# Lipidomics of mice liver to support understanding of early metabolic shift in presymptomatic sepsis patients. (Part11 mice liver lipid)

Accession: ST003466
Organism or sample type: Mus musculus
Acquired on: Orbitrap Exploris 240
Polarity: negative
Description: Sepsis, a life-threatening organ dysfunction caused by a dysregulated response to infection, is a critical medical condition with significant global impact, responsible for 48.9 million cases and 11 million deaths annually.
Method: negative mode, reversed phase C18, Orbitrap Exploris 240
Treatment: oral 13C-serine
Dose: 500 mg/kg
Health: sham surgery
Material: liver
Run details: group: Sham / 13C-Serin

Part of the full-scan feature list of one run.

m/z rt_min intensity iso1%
1090.411 7.39 9.4e4 -
915.462 7.39 9.0e4 -
1086.475 7.40 1.4e5 52
946.492 7.40 1.3e5 -
978.511 7.40 1.1e5 53
914.457 7.40 9.6e4 -
966.471 7.40 9.2e4 -
300.013 7.40 8.3e4 -
952.506 7.40 8.2e4 -
973.510 7.40 8.0e4 -
1096.428 7.40 6.0e4 -
306.937 7.41 1.3e5 -
746.513 7.41 1.0e5 -
467.189 7.41 9.6e4 -
217.866 7.41 7.6e4 -
950.430 7.41 6.9e4 -
261.892 7.41 6.6e4 -
507.294 7.41 6.1e4 -
341.049 7.42 2.9e5 -
242.943 7.42 1.7e5 -
440.888 7.42 1.1e5 -
495.244 7.42 8.2e4 -
1040.485 7.42 7.3e4 -
308.908 7.42 6.7e4 -
219.845 7.43 3.0e5 -
228.960 7.43 2.3e5 -
254.957 7.43 1.4e5 -
372.901 7.43 1.2e5 -
512.166 7.43 1.1e5 -
207.837 7.43 1.0e5 -
271.921 7.43 9.8e4 -
211.949 7.43 9.7e4 -
229.874 7.43 9.6e4 -
1118.505 7.43 9.4e4 85
205.840 7.43 9.1e4 -
911.532 7.43 8.8e4 -
465.247 7.43 8.6e4 -
248.960 7.43 8.4e4 -
504.135 7.43 8.3e4 -
257.819 7.43 7.9e4 -
565.281 7.43 7.4e4 -
494.106 7.43 7.3e4 -
258.952 7.43 7.2e4 -
310.931 7.43 7.0e4 -
313.054 7.43 6.7e4 -
570.847 7.43 6.3e4 -
222.985 7.43 6.0e4 -
378.918 7.43 5.9e4 -
252.997 7.44 2.4e5 -
271.007 7.44 1.9e5 -
221.842 7.44 1.8e5 -
215.868 7.44 1.2e5 -
229.920 7.44 8.1e4 -
222.028 7.44 7.5e4 -
492.109 7.44 7.2e4 -
255.822 7.44 6.0e4 -
294.885 7.44 5.9e4 -
494.245 7.45 3.3e5 -
1050.520 7.45 2.7e5 57
288.936 7.45 1.5e5 -
749.581 7.45 1.0e5 -
905.541 7.45 8.8e4 -
248.900 7.45 7.3e4 -
257.955 7.45 6.9e4 -
543.224 7.45 6.6e4 -
988.548 7.46 2.1e5 60
897.185 7.46 2.1e5 69
502.137 7.46 1.7e5 23
972.505 7.46 1.3e5 -
926.504 7.46 1.1e5 -
815.505 7.46 9.1e4 -
1014.549 7.46 6.6e4 -
967.555 7.46 6.1e4 -
947.182 7.47 4.0e5 85
986.469 7.47 3.6e5 54
842.546 7.47 3.0e5 -
896.185 7.47 2.0e5 -
903.151 7.47 1.8e5 81
873.493 7.47 1.6e5 -
1048.438 7.47 1.6e5 43
872.485 7.47 1.5e5 -
992.482 7.47 1.4e5 -
1054.455 7.47 1.4e5 63
908.467 7.47 1.3e5 -
1112.491 7.47 1.2e5 -
848.481 7.47 1.2e5 -
895.484 7.47 9.7e4 -
239.903 7.47 9.1e4 -
834.522 7.47 8.9e4 -
1122.443 7.47 7.5e4 -
1056.532 7.47 7.5e4 -
999.519 7.47 6.5e4 -
912.530 7.47 6.4e4 -
846.481 7.48 1.7e5 -
886.489 7.48 1.7e5 56
902.505 7.48 1.6e5 68
904.539 7.48 1.4e5 -
844.550 7.48 1.3e5 -
875.160 7.48 1.1e5 -
1018.486 7.48 1.1e5 -
597.484 7.48 1.0e5 -
931.151 7.48 8.4e4 -
924.497 7.49 3.4e5 -
648.482 7.49 2.8e5 35
570.465 7.49 1.7e5 32
869.565 7.49 1.4e5 -
861.185 7.49 7.3e4 -
864.574 7.51 3.8e5 58
203.082 7.51 2.0e5 -
923.502 7.51 1.9e5 -
859.521 7.51 7.8e4 -
934.458 7.51 7.6e4 -
936.456 7.51 7.5e4 -
970.493 7.52 1.0e5 -
1004.522 7.52 9.9e4 -
940.472 7.52 8.5e4 -
955.514 7.52 7.5e4 -
594.123 7.52 7.0e4 -
815.178 7.53 3.2e5 82
989.493 7.53 1.4e5 64
994.492 7.53 1.3e5 -
1008.539 7.53 1.2e5 -
653.089 7.53 9.9e4 -
950.494 7.54 2.3e5 -
790.577 7.54 9.0e4 -
745.565 7.55 1.1e5 -
201.071 7.56 2.4e5 -
203.074 7.57 2.0e5 -
744.562 7.58 2.3e5 -
834.566 7.58 1.1e5 -
742.538 7.59 3.4e5 -
200.894 7.59 1.0e5 -
200.637 7.59 9.9e4 -
796.535 7.59 9.6e4 -
506.051 7.59 7.8e4 -
235.926 7.60 4.0e5 -
200.643 7.60 1.8e5 -
836.545 7.60 1.4e5 -
758.190 7.60 1.2e5 -
641.107 7.60 1.0e5 -
951.498 7.61 1.5e5 84
956.498 7.61 6.5e4 -
593.122 7.63 2.0e5 55
993.486 7.63 1.6e5 -
344.135 7.63 8.6e4 -
916.539 7.64 3.9e5 64
757.190 7.64 1.7e5 -
505.051 7.64 1.4e5 -
642.108 7.64 9.7e4 -
535.288 7.64 8.7e4 -
685.150 7.64 8.5e4 -
300.013 7.64 8.4e4 -
318.023 7.64 8.2e4 -
607.328 7.65 3.4e5 37
936.539 7.65 2.9e5 44
862.517 7.65 1.9e5 -
1063.479 7.65 1.7e5 47
445.084 7.65 1.1e5 -
922.496 7.66 2.7e5 -
465.246 7.66 1.1e5 -
829.193 7.66 9.0e4 -
877.578 7.66 8.2e4 -
203.978 7.66 6.8e4 -
902.112 7.67 2.7e5 62
1007.535 7.67 2.0e5 -
793.168 7.67 1.6e5 -
938.468 7.67 1.4e5 79
445.238 7.67 6.8e4 -
1062.477 7.68 2.9e5 -
954.508 7.68 2.0e5 74
795.166 7.68 1.9e5 40
1006.523 7.68 1.6e5 -
1016.479 7.68 1.5e5 71
1032.529 7.68 1.0e5 72
926.503 7.68 6.2e4 -
1068.493 7.69 3.4e5 53
873.157 7.69 2.7e5 69
871.183 7.69 1.7e5 84
794.168 7.69 1.6e5 -
948.491 7.69 1.5e5 83
984.527 7.69 1.4e5 57
944.488 7.69 1.1e5 75
1136.482 7.69 9.5e4 62
1006.458 7.69 8.8e4 -
863.521 7.69 8.7e4 -
1052.515 7.69 8.0e4 -
1120.434 7.69 6.5e4 -
1066.493 7.69 5.8e4 -
990.482 7.70 1.8e5 47
904.112 7.70 1.7e5 -
928.505 7.70 1.6e5 44
1130.463 7.70 1.5e5 72
688.492 7.70 1.3e5 43
1061.476 7.70 1.0e5 -
1046.497 7.70 9.4e4 51
1058.467 7.70 9.2e4 -
1084.468 7.70 9.2e4 86
1123.445 7.70 7.4e4 -
239.949 7.71 2.3e5 -
215.868 7.71 1.7e5 -
